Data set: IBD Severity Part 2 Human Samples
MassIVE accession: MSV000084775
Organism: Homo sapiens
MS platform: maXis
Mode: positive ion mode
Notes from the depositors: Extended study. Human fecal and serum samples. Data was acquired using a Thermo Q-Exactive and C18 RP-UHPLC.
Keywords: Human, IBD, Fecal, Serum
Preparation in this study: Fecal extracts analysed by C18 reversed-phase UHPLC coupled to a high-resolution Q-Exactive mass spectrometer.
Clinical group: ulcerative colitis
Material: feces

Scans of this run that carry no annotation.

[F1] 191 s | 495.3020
{"mz_array": [100.0760, 112.1112, 155.1178, 225.0915, 421.2111, 452.2525, 466.2702, 467.2750, 478.2710, 495.2957],
 "intensity_array": [106, 118, 203, 120, 204, 114, 351, 145, 134, 999]}

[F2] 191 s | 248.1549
{"mz_array": [84.0808, 91.0571, 103.0550, 112.1146, 113.0701, 119.0498, 155.1175, 207.0783, 225.0932, 226.0881],
 "intensity_array": [145, 77, 160, 198, 139, 153, 205, 118, 999, 115]}

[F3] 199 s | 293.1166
{"mz_array": [172.0753, 202.0849, 214.0873, 230.0802, 231.0866, 258.0764, 259.0784, 260.0860, 275.1027, 276.0858],
 "intensity_array": [54, 51, 86, 122, 50, 999, 203, 52, 124, 51]}

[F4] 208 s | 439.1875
{"mz_array": [107.0493, 149.0621, 205.1337, 206.1179, 207.1209, 220.1345, 276.2114, 277.1962, 425.2459, 439.1830],
 "intensity_array": [231, 58, 197, 999, 48, 58, 54, 50, 94, 59]}

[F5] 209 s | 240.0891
{"mz_array": [79.0407, 106.0652, 107.0359, 107.0680, 134.0598, 135.0311, 136.0333, 153.0405, 162.0550, 180.0658],
 "intensity_array": [148, 402, 111, 116, 519, 825, 116, 301, 999, 114]}

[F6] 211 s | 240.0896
{"mz_array": [96.0434, 106.0656, 118.0702, 134.0596, 135.0310, 136.0337, 153.0423, 162.0544, 163.0570, 180.0661],
 "intensity_array": [77, 454, 81, 247, 493, 65, 180, 999, 91, 106]}

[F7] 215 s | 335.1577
{"mz_array": [161.0643, 161.1076, 189.0433, 225.0433, 233.0716, 241.1334, 260.1124, 313.1384, 321.1255, 333.1422],
 "intensity_array": [406, 226, 295, 291, 234, 219, 402, 999, 252, 230]}

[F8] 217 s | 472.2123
{"mz_array": [124.0758, 138.0924, 177.0540, 182.0819, 281.0923, 299.1031, 300.1050, 317.1134, 318.1142, 335.1241],
 "intensity_array": [62, 145, 41, 56, 130, 853, 146, 999, 178, 54]}

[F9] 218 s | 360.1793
{"mz_array": [180.0999, 261.1387, 303.1415, 305.1367, 313.1294, 323.9264, 356.9200, 357.6691, 358.1641, 360.1747],
 "intensity_array": [51, 40, 36, 49, 37, 37, 49, 103, 53, 999]}

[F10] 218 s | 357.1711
{"mz_array": [90.9757, 145.0184, 182.0690, 233.0668, 257.9185, 269.1464, 277.0945, 335.1552, 357.1660],
 "intensity_array": [113, 193, 162, 130, 111, 130, 200, 249, 999]}

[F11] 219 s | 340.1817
{"mz_array": [130.0653, 132.0801, 133.0838, 142.0648, 144.0794, 159.0917, 160.0941, 170.0596, 337.6720, 340.1781],
 "intensity_array": [414, 285, 99, 66, 154, 999, 124, 101, 165, 355]}

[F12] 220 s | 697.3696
{"mz_array": [327.6210, 697.3619],
 "intensity_array": [13, 999]}

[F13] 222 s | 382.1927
{"mz_array": [180.1017, 210.0815, 234.0887, 243.1468, 255.1281, 302.1388, 379.1878, 379.6823, 380.1886, 382.1888],
 "intensity_array": [15, 16, 16, 12, 13, 19, 19, 87, 32, 999]}

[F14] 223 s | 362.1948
{"mz_array": [89.0612, 99.0441, 133.0867, 155.0719, 180.1004, 302.8842, 359.6853, 360.1748, 360.6886, 362.1919],
 "intensity_array": [162, 73, 76, 52, 52, 59, 116, 109, 84, 999]}

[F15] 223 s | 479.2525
{"mz_array": [116.0701, 133.0851, 166.0479, 187.1444, 263.1431, 367.8457, 403.0666, 476.2413, 476.7363, 479.2467],
 "intensity_array": [74, 71, 203, 130, 74, 59, 70, 164, 153, 999]}

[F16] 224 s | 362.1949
{"mz_array": [86.0948, 117.0716, 129.1013, 173.1268, 180.1037, 201.1337, 329.0566, 360.1878, 362.1921],
 "intensity_array": [165, 120, 343, 130, 145, 194, 147, 147, 999]}

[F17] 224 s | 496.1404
{"mz_array": [162.0548, 163.0577, 180.0658, 181.0708, 281.0588, 282.0601, 299.0653, 300.0677, 317.0749, 318.0795],
 "intensity_array": [524, 57, 999, 115, 192, 41, 649, 118, 360, 100]}

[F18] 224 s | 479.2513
{"mz_array": [70.0648, 89.0583, 166.0533, 180.1039, 215.1411, 414.1810, 476.2382, 476.7390, 477.2382, 479.2464],
 "intensity_array": [41, 47, 54, 108, 78, 61, 181, 147, 54, 999]}

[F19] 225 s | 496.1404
{"mz_array": [136.0397, 162.0544, 163.0602, 180.0654, 181.0684, 281.0567, 299.0659, 300.0695, 317.0759, 318.0812],
 "intensity_array": [79, 813, 103, 999, 127, 236, 745, 145, 448, 117]}

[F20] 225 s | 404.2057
{"mz_array": [89.0586, 167.0736, 180.1044, 243.1213, 349.1902, 393.2324, 401.1899, 401.6977, 402.1873, 404.2020],
 "intensity_array": [17, 13, 9, 10, 14, 14, 21, 59, 17, 999]}

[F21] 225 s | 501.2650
{"mz_array": [133.0855, 180.0663, 243.1208, 404.2089, 436.1506, 498.2530, 498.7504, 499.2547, 501.2587],
 "intensity_array": [55, 22, 40, 28, 23, 191, 110, 53, 999]}

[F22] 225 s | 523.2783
{"mz_array": [177.0480, 177.0686, 199.0766, 261.1287, 416.2115, 482.1569, 520.2582, 520.7663, 521.2969, 523.2706],
 "intensity_array": [42, 43, 54, 49, 45, 46, 140, 170, 67, 999]}

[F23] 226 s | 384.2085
{"mz_array": [69.0321, 84.9610, 89.0610, 337.1684, 347.0716, 359.6949, 381.1956, 381.6985, 382.1919, 384.2048],
 "intensity_array": [25, 33, 79, 26, 29, 22, 31, 71, 62, 999]}

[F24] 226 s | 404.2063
{"mz_array": [213.1588, 232.9339, 248.9276, 401.6960, 402.1510, 404.2017],
 "intensity_array": [23, 24, 27, 34, 29, 999]}

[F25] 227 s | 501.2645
{"mz_array": [83.0497, 133.0854, 134.0840, 327.2042, 366.7517, 498.2495, 498.7537, 499.2574, 499.7564, 501.2599],
 "intensity_array": [17, 34, 24, 19, 17, 253, 104, 42, 28, 999]}

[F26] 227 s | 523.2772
{"mz_array": [89.0593, 133.0872, 283.1735, 429.8694, 498.2505, 520.2614, 520.7684, 521.2636, 521.7634, 523.2715],
 "intensity_array": [40, 79, 26, 28, 32, 92, 41, 104, 37, 999]}

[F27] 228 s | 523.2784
{"mz_array": [86.0978, 89.0589, 111.0451, 133.0859, 177.1072, 520.2624, 520.7665, 521.2564, 521.7590, 523.2741],
 "intensity_array": [13, 25, 14, 58, 18, 117, 112, 30, 17, 999]}

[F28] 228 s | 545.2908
{"mz_array": [221.1530, 263.1369, 338.0159, 352.1292, 524.2647, 542.2816, 542.7813, 543.2715, 543.7744, 545.2856],
 "intensity_array": [27, 24, 34, 24, 30, 138, 61, 65, 31, 999]}

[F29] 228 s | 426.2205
{"mz_array": [89.0612, 304.1369, 388.1273, 401.6931, 406.1399, 423.2031, 423.7086, 424.1503, 424.2046, 426.2145],
 "intensity_array": [13, 11, 15, 21, 19, 17, 14, 33, 23, 999]}

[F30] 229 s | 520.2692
{"mz_array": [86.0970, 127.0389, 182.9990, 208.1062, 233.0665, 255.0645, 324.0034, 340.1940, 476.2372, 520.2651],
 "intensity_array": [148, 115, 117, 124, 145, 136, 124, 129, 160, 999]}

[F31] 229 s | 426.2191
{"mz_array": [70.0662, 84.0795, 89.0590, 99.9850, 401.1998, 406.1456, 423.2068, 423.7082, 424.1507, 426.2159],
 "intensity_array": [13, 15, 45, 21, 13, 18, 24, 37, 17, 999]}

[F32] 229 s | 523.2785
{"mz_array": [89.0633, 133.0850, 199.0907, 239.1486, 243.1226, 520.2635, 520.7682, 521.2651, 521.7679, 523.2734],
 "intensity_array": [12, 23, 11, 11, 13, 59, 40, 40, 11, 999]}

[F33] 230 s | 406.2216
{"mz_array": [89.0578, 221.1376, 247.1019, 374.0759, 392.0877, 403.2152, 403.7114, 404.2014, 404.7100, 406.2172],
 "intensity_array": [30, 17, 17, 82, 113, 18, 20, 84, 45, 999]}

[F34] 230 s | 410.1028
{"mz_array": [292.0758, 302.0928, 304.0810, 320.0694, 330.0901, 346.0840, 374.0791, 375.0810, 392.0877, 393.0901],
 "intensity_array": [105, 73, 77, 185, 183, 122, 999, 287, 593, 137]}

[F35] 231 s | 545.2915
{"mz_array": [89.0595, 133.0848, 177.1099, 287.1535, 465.2010, 542.2755, 542.7784, 543.2855, 543.7739, 545.2850],
 "intensity_array": [23, 20, 15, 8, 11, 119, 78, 33, 11, 999]}

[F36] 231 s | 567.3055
{"mz_array": [107.0695, 187.1081, 519.4526, 547.1501, 552.2370, 564.2880, 564.7949, 565.1552, 565.2952, 567.2996],
 "intensity_array": [16, 14, 16, 14, 21, 85, 36, 24, 65, 999]}

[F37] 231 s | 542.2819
{"mz_array": [89.0573, 133.0851, 155.0690, 199.0986, 287.1493, 437.2317, 472.8156, 473.6948, 522.1765, 542.2779],
 "intensity_array": [33, 114, 40, 34, 51, 32, 32, 30, 44, 999]}

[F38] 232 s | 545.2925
{"mz_array": [89.0596, 133.0857, 177.1129, 180.1002, 287.1545, 542.2786, 542.7769, 543.2859, 543.7766, 545.2858],
 "intensity_array": [37, 54, 15, 14, 17, 151, 88, 33, 28, 999]}

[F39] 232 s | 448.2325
{"mz_array": [317.1611, 325.1534, 331.1667, 359.2577, 370.1612, 430.1044, 445.2260, 445.7084, 445.7365, 448.2286],
 "intensity_array": [14, 16, 16, 15, 15, 21, 46, 26, 31, 999]}

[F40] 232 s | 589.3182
{"mz_array": [111.0423, 133.0848, 155.0708, 180.1028, 541.8707, 586.2985, 586.7980, 587.3026, 587.7961, 589.3121],
 "intensity_array": [15, 21, 13, 15, 13, 106, 63, 56, 14, 999]}

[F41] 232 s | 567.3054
{"mz_array": [89.0598, 133.0868, 177.1119, 261.1294, 339.1672, 564.2895, 564.7889, 565.2952, 565.7900, 567.2999],
 "intensity_array": [29, 49, 29, 15, 14, 139, 96, 38, 13, 999]}

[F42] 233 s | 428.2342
{"mz_array": [133.0850, 166.0877, 180.1031, 181.1049, 304.1745, 425.2191, 425.7217, 426.2187, 426.7129, 428.2303],
 "intensity_array": [30, 20, 65, 51, 34, 28, 33, 103, 47, 999]}

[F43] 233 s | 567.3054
{"mz_array": [89.0606, 133.0847, 177.1138, 261.1241, 564.2914, 564.7908, 565.2933, 565.7965, 567.2986],
 "intensity_array": [13, 19, 9, 7, 130, 64, 28, 14, 999]}

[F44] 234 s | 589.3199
{"mz_array": [89.0582, 133.0870, 177.1129, 180.1042, 239.1515, 283.1773, 586.3033, 586.8036, 587.3042, 589.3115],
 "intensity_array": [30, 89, 27, 29, 35, 30, 140, 94, 59, 999]}

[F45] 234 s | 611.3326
{"mz_array": [133.0834, 180.1051, 287.1427, 303.1703, 472.8318, 608.3152, 608.8176, 609.3188, 609.8101, 611.3244],
 "intensity_array": [11, 19, 14, 12, 10, 188, 110, 71, 21, 999]}

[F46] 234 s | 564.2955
{"mz_array": [89.0600, 111.0444, 133.0851, 177.1108, 243.1238, 349.1855, 393.2115, 481.2620, 562.2723, 564.2901],
 "intensity_array": [114, 32, 89, 45, 52, 75, 31, 45, 40, 999]}

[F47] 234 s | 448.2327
{"mz_array": [89.0599, 125.0628, 131.0730, 133.0858, 134.0870, 180.0997, 308.1127, 358.3913, 446.2069],
 "intensity_array": [361, 220, 215, 999, 212, 361, 218, 206, 180]}

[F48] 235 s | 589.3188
{"mz_array": [89.0596, 131.0689, 133.0861, 177.1128, 287.1510, 586.3024, 586.8056, 587.3047, 587.8121, 589.3115],
 "intensity_array": [20, 7, 28, 8, 9, 136, 82, 25, 19, 999]}

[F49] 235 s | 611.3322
{"mz_array": [89.0591, 133.0859, 243.1232, 283.1747, 303.1702, 608.3195, 608.8214, 609.3214, 609.8081, 611.3254],
 "intensity_array": [29, 41, 17, 16, 19, 111, 99, 37, 26, 999]}

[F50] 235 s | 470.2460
{"mz_array": [89.0601, 317.1134, 324.1392, 346.1606, 347.1613, 450.1325, 467.2319, 467.7377, 468.2401, 470.2404],
 "intensity_array": [24, 42, 32, 46, 41, 46, 66, 64, 27, 999]}

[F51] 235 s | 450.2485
{"mz_array": [89.0589, 133.0860, 357.9137, 388.0841, 390.0286, 409.8472, 447.2352, 448.2248, 448.7371, 450.2435],
 "intensity_array": [38, 44, 17, 17, 16, 20, 46, 67, 46, 999]}

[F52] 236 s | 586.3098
{"mz_array": [89.0590, 111.0449, 133.0846, 177.1124, 305.1505, 349.1812, 393.2086, 437.2374, 481.2701, 586.3026],
 "intensity_array": [60, 35, 93, 53, 43, 27, 27, 60, 31, 999]}

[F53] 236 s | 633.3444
{"mz_array": [89.0591, 133.0856, 305.1564, 331.1722, 622.3376, 630.3286, 630.8316, 631.3325, 631.8400, 633.3379],
 "intensity_array": [21, 18, 11, 15, 11, 140, 88, 46, 15, 999]}

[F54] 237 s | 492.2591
{"mz_array": [180.1025, 181.1053, 287.0690, 349.1780, 350.9624, 463.2610, 489.2458, 489.7402, 490.2493, 492.2531],
 "intensity_array": [19, 16, 16, 15, 18, 15, 39, 32, 15, 999]}

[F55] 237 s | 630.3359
{"mz_array": [89.0594, 133.0854, 134.0878, 177.1124, 243.1188, 331.1834, 393.2066, 521.2709, 586.2796, 630.3339],
 "intensity_array": [201, 231, 68, 66, 65, 68, 89, 69, 71, 999]}

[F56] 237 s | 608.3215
{"mz_array": [89.0595, 133.0857, 177.1093, 217.1008, 243.1264, 261.1309, 327.2027, 481.2572, 600.3375, 608.3140],
 "intensity_array": [91, 150, 51, 27, 24, 32, 25, 24, 51, 999]}

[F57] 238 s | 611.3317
{"mz_array": [89.0593, 133.0857, 177.1109, 305.1560, 437.2361, 608.3154, 608.8171, 609.3185, 609.8167, 611.3250],
 "intensity_array": [19, 21, 7, 9, 6, 137, 82, 37, 16, 999]}

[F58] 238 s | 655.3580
{"mz_array": [89.0600, 133.0869, 177.1118, 437.2276, 652.1820, 652.3373, 652.8405, 653.3395, 653.8464, 655.3505],
 "intensity_array": [17, 29, 16, 9, 12, 116, 97, 33, 24, 999]}

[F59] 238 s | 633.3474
{"mz_array": [89.0590, 131.0714, 133.0866, 155.0693, 177.1119, 239.1485, 327.2013, 630.3295, 630.8347, 631.3336],
 "intensity_array": [233, 136, 619, 109, 296, 137, 183, 999, 780, 244]}

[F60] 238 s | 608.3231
{"mz_array": [87.0453, 89.0589, 131.0699, 133.0850, 177.1147, 199.0983, 283.1712, 287.1513, 305.1522, 608.3171],
 "intensity_array": [91, 118, 37, 103, 76, 54, 62, 60, 33, 999]}

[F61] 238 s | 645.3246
{"mz_array": [89.0597, 133.0865, 177.1118, 305.1578, 393.2118, 611.3250, 611.8192, 612.3243, 619.3074, 619.8143],
 "intensity_array": [439, 359, 173, 213, 164, 999, 504, 295, 329, 354]}

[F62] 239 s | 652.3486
{"mz_array": [89.0596, 166.0899, 177.1117, 349.1848, 387.1964, 405.2105, 482.2626, 644.3538, 650.0868, 652.3441],
 "intensity_array": [126, 87, 126, 76, 86, 130, 97, 97, 79, 999]}

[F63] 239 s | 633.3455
{"mz_array": [89.0601, 133.0847, 177.1129, 283.1770, 622.8433, 630.3285, 630.8320, 631.3320, 631.8330, 633.3382],
 "intensity_array": [22, 24, 15, 5, 5, 140, 103, 40, 18, 999]}

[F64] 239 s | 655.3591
{"mz_array": [89.0600, 133.0851, 177.1119, 239.1488, 483.2656, 652.3434, 652.8488, 653.3411, 653.8374, 655.3513],
 "intensity_array": [47, 85, 60, 26, 19, 164, 125, 49, 21, 999]}

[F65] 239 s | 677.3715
{"mz_array": [133.0846, 323.2097, 481.2628, 611.3281, 630.2971, 674.3566, 674.8590, 675.3619, 675.8599, 677.3645],
 "intensity_array": [21, 11, 14, 28, 19, 86, 137, 74, 15, 999]}

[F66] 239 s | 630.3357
{"mz_array": [89.0590, 133.0865, 177.1122, 221.1398, 261.1335, 303.1699, 327.2045, 481.2536, 622.3502, 630.3294],
 "intensity_array": [97, 69, 88, 43, 64, 40, 26, 30, 34, 999]}

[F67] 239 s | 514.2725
{"mz_array": [294.1711, 397.0960, 405.0849, 511.2619, 511.7610, 514.2659],
 "intensity_array": [33, 29, 27, 95, 43, 999]}

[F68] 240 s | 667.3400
{"mz_array": [89.0605, 133.0877, 177.1113, 393.2138, 633.3373, 633.8409, 634.3423, 641.3174, 641.8223, 642.3258],
 "intensity_array": [150, 261, 200, 130, 999, 529, 260, 407, 335, 192]}

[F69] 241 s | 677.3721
{"mz_array": [89.0582, 133.0863, 177.1127, 239.1462, 283.1733, 674.3519, 674.8562, 675.3580, 675.8517, 677.3631],
 "intensity_array": [26, 56, 32, 30, 35, 80, 57, 78, 32, 999]}

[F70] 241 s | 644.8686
{"mz_array": [89.0596, 133.0856, 177.1117, 217.1038, 305.1574, 349.1810, 393.2120, 437.2346, 481.2575, 525.2945],
 "intensity_array": [731, 999, 405, 288, 310, 329, 264, 309, 362, 227]}

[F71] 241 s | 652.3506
{"mz_array": [89.0590, 133.0845, 134.0896, 177.1108, 287.1481, 349.1808, 567.3215, 644.3562, 645.3570, 652.3409],
 "intensity_array": [97, 118, 38, 98, 33, 48, 37, 41, 34, 999]}

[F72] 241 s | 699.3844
{"mz_array": [133.0852, 437.2400, 525.2862, 633.3370, 644.0020, 652.3004, 696.3676, 696.8713, 697.3701, 699.3776],
 "intensity_array": [68, 19, 18, 20, 61, 18, 103, 149, 61, 999]}

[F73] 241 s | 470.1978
{"mz_array": [207.0539, 360.1381, 374.1507, 376.1367, 393.1663, 402.1416, 420.1537, 421.1567, 438.1659, 439.1768],
 "intensity_array": [101, 78, 105, 78, 105, 200, 999, 284, 283, 112]}

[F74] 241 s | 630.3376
{"mz_array": [89.0594, 133.0859, 134.0917, 177.1116, 195.1220, 239.1489, 243.1229, 327.2015, 331.1713, 630.3331],
 "intensity_array": [380, 999, 137, 411, 185, 187, 150, 178, 211, 480]}

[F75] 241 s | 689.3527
{"mz_array": [89.0592, 133.0871, 305.1541, 349.1796, 655.3502, 655.8480, 656.3512, 663.3373, 663.8312, 664.8462],
 "intensity_array": [302, 420, 175, 185, 999, 593, 373, 560, 391, 182]}

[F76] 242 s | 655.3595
{"mz_array": [89.0600, 133.0853, 155.0691, 177.1112, 287.1474, 331.1758, 652.3431, 652.8444, 653.3473, 655.3519],
 "intensity_array": [65, 95, 11, 44, 19, 12, 114, 80, 59, 999]}

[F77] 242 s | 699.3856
{"mz_array": [89.0594, 133.0864, 175.0987, 177.1122, 644.0135, 696.3661, 696.8697, 697.3751, 697.8700, 699.3764],
 "intensity_array": [44, 94, 20, 42, 37, 126, 109, 78, 24, 999]}

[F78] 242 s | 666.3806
{"mz_array": [89.0595, 133.0862, 177.1126, 261.1318, 305.1568, 349.1822, 394.2116, 437.2355, 481.2602, 666.3768],
 "intensity_array": [836, 999, 410, 425, 356, 205, 249, 325, 380, 199]}

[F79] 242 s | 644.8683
{"mz_array": [89.0585, 133.0860, 261.1293, 287.1491, 305.1556, 306.1608, 349.1837, 393.2089, 437.2341, 481.2616],
 "intensity_array": [393, 999, 160, 160, 366, 212, 200, 419, 388, 386]}

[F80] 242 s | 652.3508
{"mz_array": [87.0434, 89.0607, 111.0460, 133.0863, 177.1121, 221.1400, 239.1472, 287.1497, 327.2044, 652.3433],
 "intensity_array": [121, 343, 115, 999, 397, 101, 222, 153, 158, 845]}

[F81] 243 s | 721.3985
{"mz_array": [89.0596, 133.0863, 303.1650, 349.1790, 655.3553, 718.3827, 718.8864, 719.3919, 719.8873, 721.3923],
 "intensity_array": [20, 43, 17, 18, 27, 83, 84, 47, 24, 999]}

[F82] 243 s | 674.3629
{"mz_array": [89.0598, 133.0866, 177.1133, 261.1297, 349.1810, 393.2083, 437.2347, 481.2690, 666.3703, 674.3547],
 "intensity_array": [145, 215, 64, 62, 68, 78, 105, 36, 50, 999]}

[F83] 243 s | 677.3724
{"mz_array": [89.0601, 133.0862, 134.0892, 177.1107, 331.1752, 674.3567, 674.8597, 675.3577, 675.8615, 677.3649],
 "intensity_array": [44, 57, 15, 26, 16, 121, 91, 53, 18, 999]}

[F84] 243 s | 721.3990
{"mz_array": [89.0592, 133.0854, 177.1136, 481.2622, 710.4049, 718.3713, 718.8832, 719.3934, 719.8782, 721.3900],
 "intensity_array": [31, 38, 18, 22, 21, 87, 105, 19, 44, 999]}

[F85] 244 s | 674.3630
{"mz_array": [89.0592, 133.0865, 134.0896, 177.1130, 201.1097, 221.1374, 261.1327, 331.1745, 375.2010, 674.3553],
 "intensity_array": [376, 967, 102, 376, 99, 134, 109, 172, 104, 999]}

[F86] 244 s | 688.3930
{"mz_array": [87.0452, 89.0587, 133.0871, 177.1111, 261.1330, 305.1541, 349.1822, 393.2084, 437.2306, 481.2633],
 "intensity_array": [247, 518, 999, 184, 289, 269, 257, 249, 336, 200]}

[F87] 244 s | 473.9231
{"mz_array": [87.0437, 180.1006, 401.6716, 435.2213, 437.2372, 453.1619, 457.2379, 471.9087, 472.2474, 473.9171],
 "intensity_array": [70, 53, 55, 56, 55, 95, 50, 549, 287, 999]}

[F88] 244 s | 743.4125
{"mz_array": [89.0584, 133.0868, 261.1265, 393.2135, 644.0078, 677.8641, 740.3980, 740.8972, 741.3931, 743.4042],
 "intensity_array": [38, 50, 21, 22, 29, 38, 149, 102, 73, 999]}

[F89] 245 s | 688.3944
{"mz_array": [87.0430, 89.0596, 133.0860, 177.1128, 261.1303, 305.1574, 349.1834, 393.2122, 481.2598, 525.2908],
 "intensity_array": [209, 781, 999, 351, 372, 351, 378, 271, 339, 200]}

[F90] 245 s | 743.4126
{"mz_array": [133.0856, 177.1106, 303.1657, 697.3416, 740.3940, 740.9003, 741.3005, 741.4022, 741.8987, 743.4029],
 "intensity_array": [74, 34, 26, 24, 167, 108, 24, 52, 47, 999]}

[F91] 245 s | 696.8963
{"mz_array": [89.0596, 133.0856, 177.1129, 221.1391, 239.1513, 283.1707, 349.1852, 419.2298, 688.3925, 689.3714],
 "intensity_array": [211, 999, 606, 154, 198, 162, 219, 175, 186, 162]}

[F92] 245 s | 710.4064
{"mz_array": [89.0592, 133.0852, 177.1121, 349.1830, 375.2083, 393.2058, 437.2329, 481.2615, 613.3485, 707.3594],
 "intensity_array": [552, 999, 165, 335, 172, 235, 240, 145, 141, 158]}

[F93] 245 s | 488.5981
{"mz_array": [89.0602, 229.1548, 233.1655, 251.0887, 261.1590, 437.2338, 457.2343, 486.5851, 486.9194, 488.5915],
 "intensity_array": [120, 95, 156, 161, 100, 110, 66, 377, 320, 999]}

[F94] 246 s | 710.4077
{"mz_array": [87.0437, 89.0600, 133.0855, 177.1117, 261.1300, 287.1476, 305.1591, 393.2101, 437.2387, 481.2597],
 "intensity_array": [208, 797, 999, 502, 236, 229, 241, 224, 421, 244]}

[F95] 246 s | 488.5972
{"mz_array": [89.0598, 133.0881, 180.1013, 251.0843, 261.1556, 305.1521, 454.1648, 481.2637, 486.5833, 486.9188],
 "intensity_array": [260, 209, 240, 177, 159, 163, 166, 253, 999, 630]}

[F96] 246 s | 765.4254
{"mz_array": [116.0686, 133.0859, 140.0717, 177.1122, 327.2052, 644.0140, 762.4066, 762.9038, 763.4101, 765.4171],
 "intensity_array": [42, 102, 40, 65, 69, 68, 72, 135, 93, 999]}

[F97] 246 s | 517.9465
{"mz_array": [89.0615, 291.1775, 303.1712, 305.1535, 437.2349, 481.2621, 501.2635, 515.9323, 516.2665, 517.9396],
 "intensity_array": [87, 70, 123, 119, 111, 183, 123, 710, 339, 999]}

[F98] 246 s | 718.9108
{"mz_array": [87.0438, 89.0592, 133.0854, 177.1113, 195.1249, 239.1481, 283.1735, 287.1511, 419.2318, 710.9034],
 "intensity_array": [116, 394, 999, 372, 117, 124, 119, 158, 109, 162]}

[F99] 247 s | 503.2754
{"mz_array": [89.0613, 177.1116, 180.1026, 305.1595, 398.8782, 437.2364, 462.8543, 488.1123, 501.2581, 501.5919],
 "intensity_array": [103, 113, 121, 122, 100, 171, 130, 187, 999, 416]}

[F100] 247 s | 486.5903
{"mz_array": [89.0592, 133.0852, 177.1125, 180.1042, 304.1748, 349.1819, 437.2297, 466.2874, 481.2664, 484.2966],
 "intensity_array": [588, 325, 173, 150, 201, 165, 210, 265, 201, 999]}

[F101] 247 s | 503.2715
{"mz_array": [89.0582, 133.0856, 393.2133, 437.2378, 477.2316, 481.2608, 488.1131, 501.2624, 501.5931, 503.2668],
 "intensity_array": [57, 67, 96, 36, 41, 52, 58, 363, 221, 999]}

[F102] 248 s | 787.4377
{"mz_array": [133.0847, 177.1131, 706.9307, 740.3558, 740.8661, 784.4231, 784.9261, 785.4026, 785.9077, 787.4297],
 "intensity_array": [148, 67, 48, 50, 53, 89, 145, 102, 45, 999]}

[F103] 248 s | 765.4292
{"mz_array": [133.0859, 177.1115, 221.1385, 464.2533, 643.9967, 754.4277, 762.4116, 762.9121, 763.4020, 763.9163],
 "intensity_array": [866, 465, 260, 311, 336, 265, 999, 779, 371, 271]}

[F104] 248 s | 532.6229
{"mz_array": [89.0603, 133.0899, 261.1334, 381.1040, 394.2165, 481.2566, 525.2863, 530.6138, 530.9451, 532.6199],
 "intensity_array": [122, 82, 69, 70, 79, 131, 68, 386, 382, 999]}

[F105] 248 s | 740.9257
{"mz_array": [89.0605, 133.0863, 177.1108, 221.1368, 228.1268, 239.1530, 265.1685, 459.2745, 732.4130, 733.4239],
 "intensity_array": [556, 999, 662, 242, 194, 202, 193, 235, 186, 194]}

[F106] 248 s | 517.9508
{"mz_array": [133.0839, 144.0768, 243.7852, 437.2406, 443.0203, 481.2653, 515.2785, 515.9344, 516.2698, 517.9435],
 "intensity_array": [70, 63, 48, 62, 50, 101, 59, 407, 299, 999]}

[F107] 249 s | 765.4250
{"mz_array": [133.0846, 177.1134, 569.3137, 644.0051, 754.9340, 762.4101, 762.9110, 763.4085, 763.9249, 765.4169],
 "intensity_array": [76, 56, 21, 21, 27, 118, 118, 49, 56, 999]}

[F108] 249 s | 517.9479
{"mz_array": [87.0427, 89.0599, 180.1015, 303.1670, 349.1804, 393.2078, 481.2612, 515.9336, 516.2700, 517.9418],
 "intensity_array": [31, 34, 38, 54, 40, 43, 57, 292, 325, 999]}

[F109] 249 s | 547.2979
{"mz_array": [133.0868, 180.1037, 181.1052, 261.1266, 494.2473, 503.6043, 536.5839, 545.2874, 545.6167, 547.2925],
 "intensity_array": [121, 184, 73, 94, 83, 70, 80, 292, 314, 999]}

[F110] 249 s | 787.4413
{"mz_array": [89.0596, 131.0693, 133.0845, 177.1118, 309.1982, 349.1814, 784.4241, 784.9336, 785.4229, 785.9355],
 "intensity_array": [395, 235, 813, 620, 251, 278, 692, 999, 594, 454]}

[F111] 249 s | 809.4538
{"mz_array": [133.0852, 463.2507, 613.3394, 730.7845, 772.7246, 806.4316, 806.9246],
 "intensity_array": [677, 430, 379, 386, 379, 999, 525]}

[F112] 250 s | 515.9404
{"mz_array": [89.0598, 124.0759, 133.0845, 166.0914, 349.1871, 383.1000, 393.2129, 437.2352, 482.2603, 515.9344],
 "intensity_array": [900, 187, 347, 172, 191, 177, 364, 318, 233, 999]}

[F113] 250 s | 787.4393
{"mz_array": [131.0716, 133.0858, 177.1116, 287.1554, 776.4432, 784.4138, 784.9226, 785.4131, 785.9315, 787.4299],
 "intensity_array": [27, 63, 43, 22, 61, 84, 84, 35, 22, 999]}

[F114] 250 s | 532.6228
{"mz_array": [89.0594, 133.0849, 177.1109, 305.1533, 393.2095, 437.2350, 481.2669, 530.6135, 530.9423, 532.6162],
 "intensity_array": [95, 60, 51, 56, 45, 56, 58, 378, 323, 999]}

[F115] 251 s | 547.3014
{"mz_array": [99.9856, 113.0597, 133.0865, 304.1609, 466.2619, 481.2686, 525.2934, 526.3028, 545.2853, 545.6194],
 "intensity_array": [109, 119, 181, 127, 128, 145, 242, 124, 999, 731]}

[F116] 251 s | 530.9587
{"mz_array": [89.0589, 133.0847, 144.0748, 261.1298, 305.1536, 437.2365, 481.2566, 522.2844, 525.2809, 526.2883],
 "intensity_array": [510, 999, 524, 550, 585, 946, 431, 414, 814, 480]}

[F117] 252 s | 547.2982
{"mz_array": [89.0585, 133.0856, 180.1003, 393.2093, 437.2414, 481.2635, 525.2975, 545.2866, 545.6155, 547.2934],
 "intensity_array": [91, 63, 57, 45, 44, 96, 69, 398, 176, 999]}

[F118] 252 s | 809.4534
{"mz_array": [89.0586, 133.0863, 283.1761, 349.1869, 463.2578, 798.4519, 806.4312, 806.9346, 807.4672, 809.4439],
 "intensity_array": [70, 147, 43, 46, 45, 47, 149, 58, 100, 999]}
